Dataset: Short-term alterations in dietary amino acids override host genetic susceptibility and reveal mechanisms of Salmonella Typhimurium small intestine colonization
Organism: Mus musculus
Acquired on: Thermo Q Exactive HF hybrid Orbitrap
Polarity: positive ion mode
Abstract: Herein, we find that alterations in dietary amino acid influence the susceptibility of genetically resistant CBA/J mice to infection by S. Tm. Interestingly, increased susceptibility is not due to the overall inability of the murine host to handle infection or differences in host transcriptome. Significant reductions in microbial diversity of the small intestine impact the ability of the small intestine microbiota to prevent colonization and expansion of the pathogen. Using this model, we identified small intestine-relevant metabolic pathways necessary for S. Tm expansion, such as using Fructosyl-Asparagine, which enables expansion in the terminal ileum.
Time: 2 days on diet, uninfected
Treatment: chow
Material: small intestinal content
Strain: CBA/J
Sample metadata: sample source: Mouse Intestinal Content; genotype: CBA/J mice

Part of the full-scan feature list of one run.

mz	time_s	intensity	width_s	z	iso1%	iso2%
370.1720	544	4.5e5	6	-	-	-
156.0768	545	3.4e6	1	-	-	-
333.1403	545	1.4e6	5	-	-	-
440.2250	545	6.4e5	6	1	20	-
430.2295	545	4.4e5	6	1	21	-
188.1156	545	1.8e6	5	2	18	-
308.1338	545	1.0e6	6	1	13	-
767.2559	545	6.9e5	4	1	30	11
295.1136	545	6.6e5	20	-	-	-
422.2494	545	4.5e5	9	1	24	-
220.0928	545	1.2e6	5	1	9	-
379.1821	545	6.7e5	4	1	14	-
333.1291	545	4.5e5	4	-	-	-
330.1181	546	7.5e5	4	1	16	-
695.2349	546	1.4e6	4	-	-	-
360.0698	546	7.0e5	6	1	13	39
525.2667	546	5.9e5	4	1	27	-
127.0389	546	4.5e5	6	-	-	-
404.1774	546	4.2e5	4	1	23	-
325.1128	546	2.1e6	5	-	-	-
459.2923	546	2.0e6	5	1	22	-
343.1234	546	1.1e6	5	-	-	-
505.1762	546	7.9e5	5	-	-	-
374.2397	546	4.1e5	4	1	19	-
347.1924	547	9.1e5	4	1	16	-
241.0488	547	6.1e5	4	-	-	-
320.1088	547	2.1e6	11	1	13	-
189.1710	547	1.6e6	6	1	10	-
176.1223	547	9.5e5	1	-	-	-
554.3114	548	1.1e6	4	2	54	-
147.1128	548	6.4e5	5	-	-	-
739.2611	548	4.1e5	4	-	-	-
418.2659	548	2.7e6	4	1	21	4
170.0924	548	4.4e5	4	-	-	-
235.0925	549	3.2e6	6	1	10	-
157.0739	549	5.0e5	5	-	-	-
572.2298	549	5.8e5	3	1	25	-
265.2386	549	2.0e6	8	-	-	-
176.1161	549	1.4e6	1	-	-	-
97.0286	549	5.5e5	7	-	-	-
